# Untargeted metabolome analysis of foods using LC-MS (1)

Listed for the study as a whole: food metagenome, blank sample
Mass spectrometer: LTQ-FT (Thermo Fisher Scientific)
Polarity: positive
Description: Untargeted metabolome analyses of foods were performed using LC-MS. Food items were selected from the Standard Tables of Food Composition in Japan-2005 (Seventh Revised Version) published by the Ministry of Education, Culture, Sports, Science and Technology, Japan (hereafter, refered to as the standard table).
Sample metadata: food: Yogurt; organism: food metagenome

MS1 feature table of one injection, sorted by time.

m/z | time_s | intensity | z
847.063 | 2874 | 1.4e5 | -
539.591 | 2874 | 1.4e5 | -
789.094 | 2874 | 1.4e5 | -
839.159 | 2874 | 1.4e5 | -
1076.401 | 2874 | 1.3e5 | -
394.575 | 2874 | 1.3e5 | -
751.768 | 2874 | 1.2e5 | -
481.132 | 2874 | 1.2e5 | -
482.099 | 2874 | 1.2e5 | -
1088.586 | 2874 | 1.2e5 | -
517.343 | 2874 | 1.2e5 | -
1183.942 | 2874 | 1.2e5 | -
988.030 | 2874 | 1.1e5 | -
1284.470 | 2874 | 1.1e5 | -
1316.594 | 2874 | 1.0e5 | -
611.949 | 2874 | 9.7e4 | -
519.960 | 2874 | 9.6e4 | -
269.799 | 2874 | 9.3e4 | -
1108.140 | 2874 | 9.1e4 | -
611.602 | 2874 | 9.0e4 | -
1197.340 | 2874 | 8.8e4 | -
845.072 | 2874 | 8.6e4 | -
479.848 | 2874 | 8.6e4 | -
1129.399 | 2874 | 7.9e4 | -
559.883 | 2874 | 7.7e4 | -
670.707 | 2874 | 7.1e4 | -
1308.958 | 2874 | 6.6e4 | -
986.619 | 2876 | 2.7e5 | -
781.621 | 2876 | 2.3e5 | -
1064.505 | 2876 | 2.3e5 | -
1158.780 | 2876 | 2.2e5 | -
851.253 | 2876 | 2.1e5 | 1
1197.046 | 2876 | 2.0e5 | -
789.159 | 2876 | 1.8e5 | -
963.086 | 2876 | 1.5e5 | 3
1158.349 | 2876 | 1.5e5 | -
615.790 | 2876 | 1.5e5 | -
1284.136 | 2876 | 1.3e5 | -
782.222 | 2876 | 1.3e5 | -
770.805 | 2876 | 1.2e5 | -
520.461 | 2876 | 1.2e5 | -
771.207 | 2876 | 1.2e5 | -
610.564 | 2876 | 1.2e5 | -
518.835 | 2876 | 1.2e5 | -
539.582 | 2876 | 1.0e5 | -
450.503 | 2876 | 9.8e4 | -
973.281 | 2876 | 9.7e4 | -
519.584 | 2876 | 8.6e4 | -
775.628 | 2876 | 8.3e4 | -
1284.805 | 2876 | 8.0e4 | 2
480.703 | 2876 | 6.8e4 | -
561.193 | 2878 | 3.1e5 | -
750.201 | 2878 | 3.1e5 | -
1120.605 | 2878 | 2.8e5 | -
986.037 | 2878 | 2.8e5 | -
747.085 | 2878 | 2.6e5 | -
781.820 | 2878 | 2.2e5 | -
845.530 | 2878 | 2.2e5 | -
1127.630 | 2878 | 2.1e5 | -
779.425 | 2878 | 1.9e5 | -
520.713 | 2878 | 1.8e5 | -
562.070 | 2878 | 1.7e5 | -
977.275 | 2878 | 1.7e5 | -
778.424 | 2878 | 1.7e5 | -
1158.922 | 2878 | 1.6e5 | -
1032.045 | 2878 | 1.6e5 | -
780.027 | 2878 | 1.5e5 | -
845.244 | 2878 | 1.5e5 | -
480.489 | 2878 | 1.4e5 | -
997.699 | 2878 | 1.4e5 | -
1348.911 | 2878 | 1.4e5 | -
1343.872 | 2878 | 1.4e5 | -
517.964 | 2878 | 1.2e5 | 2
840.139 | 2878 | 1.2e5 | -
1196.745 | 2878 | 1.2e5 | -
1107.683 | 2878 | 1.2e5 | -
750.984 | 2878 | 1.1e5 | -
1218.356 | 2878 | 1.1e5 | -
561.631 | 2878 | 1.1e5 | -
516.971 | 2878 | 1.0e5 | -
1118.863 | 2878 | 9.2e4 | -
192.716 | 2878 | 8.7e4 | -
516.229 | 2878 | 8.1e4 | -
564.127 | 2878 | 7.9e4 | -
448.537 | 2878 | 7.4e4 | -
957.119 | 2878 | 7.2e4 | -
483.720 | 2878 | 7.1e4 | -
789.294 | 2878 | 7.1e4 | -
1063.753 | 2878 | 6.7e4 | -
1124.107 | 2880 | 2.4e5 | -
845.458 | 2880 | 1.7e5 | -
1107.473 | 2880 | 1.7e5 | -
560.756 | 2880 | 1.6e5 | -
483.070 | 2880 | 1.4e5 | -
520.336 | 2880 | 1.3e5 | -
977.024 | 2880 | 1.3e5 | -
963.365 | 2880 | 1.3e5 | 2
1291.721 | 2880 | 1.2e5 | -
771.005 | 2880 | 1.2e5 | -
852.454 | 2880 | 1.2e5 | -
974.228 | 2880 | 1.1e5 | -
518.960 | 2880 | 9.8e4 | -
613.689 | 2880 | 9.3e4 | -
518.710 | 2880 | 9.2e4 | -
910.953 | 2880 | 9.0e4 | -
1107.046 | 2880 | 8.3e4 | -
518.337 | 2880 | 7.7e4 | -
778.625 | 2880 | 7.0e4 | -
946.522 | 2881 | 2.5e5 | -
779.626 | 2881 | 2.4e5 | -
552.389 | 2881 | 2.1e5 | -
1107.327 | 2881 | 2.0e5 | -
1088.402 | 2881 | 2.0e5 | -
1088.041 | 2881 | 1.9e5 | -
1158.636 | 2881 | 1.6e5 | -
1353.988 | 2881 | 1.4e5 | -
757.018 | 2881 | 1.4e5 | -
920.633 | 2881 | 1.3e5 | -
359.728 | 2881 | 1.0e5 | -
269.801 | 2881 | 7.6e4 | -
1147.053 | 2883 | 2.4e5 | -
1147.253 | 2883 | 2.2e5 | -
1147.657 | 2883 | 2.0e5 | -
1298.375 | 2883 | 1.5e5 | 3
1418.089 | 2883 | 1.2e5 | -
1197.143 | 2883 | 1.1e5 | -
1110.841 | 2883 | 8.2e4 | -
1479.428 | 2883 | 7.6e4 | -
779.826 | 2885 | 2.2e5 | -
1143.361 | 2885 | 2.1e5 | -
1064.003 | 2885 | 1.9e5 | -
1028.030 | 2885 | 1.8e5 | -
1064.755 | 2885 | 1.5e5 | -
1027.527 | 2885 | 1.4e5 | 3
1255.057 | 2885 | 1.3e5 | -
1261.028 | 2885 | 8.9e4 | -
1182.936 | 2885 | 8.6e4 | -
997.536 | 2885 | 6.6e4 | -
1232.836 | 2886 | 2.7e5 | 1
1353.615 | 2886 | 1.5e5 | -
1028.363 | 2886 | 1.3e5 | -
1353.837 | 2886 | 1.3e5 | -
424.930 | 2886 | 1.1e5 | -
1064.200 | 2886 | 1.1e5 | -
627.675 | 2886 | 8.7e4 | 3
1352.727 | 2886 | 8.1e4 | -
974.982 | 2886 | 6.4e4 | -
1042.307 | 2888 | 1.7e5 | 2
1172.182 | 2888 | 1.5e5 | 2
1375.413 | 2888 | 1.4e5 | -
1375.080 | 2888 | 1.4e5 | -
825.248 | 2888 | 1.3e5 | -
974.479 | 2888 | 1.2e5 | -
1354.058 | 2888 | 1.1e5 | -
1032.812 | 2888 | 1.1e5 | -
1352.503 | 2888 | 1.1e5 | -
1375.749 | 2888 | 7.6e4 | -
1214.890 | 2888 | 7.4e4 | -
1143.110 | 2890 | 2.2e5 | 2
1142.860 | 2890 | 1.5e5 | 1
1014.462 | 2890 | 1.2e5 | -
1106.049 | 2890 | 1.2e5 | -
825.648 | 2890 | 1.0e5 | -
1218.552 | 2890 | 8.8e4 | -
1031.501 | 2890 | 8.0e4 | -
1142.607 | 2890 | 6.9e4 | -
910.418 | 2891 | 1.8e5 | -
1216.853 | 2891 | 1.7e5 | -
825.448 | 2891 | 1.6e5 | -
1216.954 | 2891 | 1.5e5 | -
1216.655 | 2891 | 1.0e5 | 2
914.889 | 2891 | 7.0e4 | -
1031.251 | 2891 | 7.0e4 | 2
1106.305 | 2893 | 1.2e5 | -
463.271 | 2893 | 1.1e5 | -
1106.504 | 2895 | 2.2e5 | -
514.301 | 2895 | 1.8e5 | 2
1014.377 | 2895 | 1.6e5 | -
1042.557 | 2895 | 1.5e5 | 2
1314.801 | 2895 | 1.2e5 | -
1183.637 | 2895 | 1.2e5 | -
1106.595 | 2897 | 2.4e5 | -
1351.838 | 2897 | 2.1e5 | 3
1106.230 | 2897 | 1.9e5 | -
1352.395 | 2897 | 1.7e5 | -
1089.082 | 2897 | 1.6e5 | 2
1352.615 | 2897 | 1.2e5 | -
1014.546 | 2897 | 1.1e5 | 1
1314.464 | 2897 | 1.1e5 | -
986.619 | 2897 | 1.0e5 | -
1351.614 | 2897 | 9.9e4 | 3
1196.940 | 2897 | 7.6e4 | -
552.405 | 2897 | 6.3e4 | -
1106.777 | 2898 | 1.6e5 | -
1088.831 | 2898 | 1.4e5 | 2
1027.599 | 2898 | 1.4e5 | 1
1106.687 | 2898 | 1.2e5 | -
1217.355 | 2898 | 8.7e4 | -
1273.193 | 2898 | 7.2e4 | -
1106.323 | 2900 | 1.7e5 | -
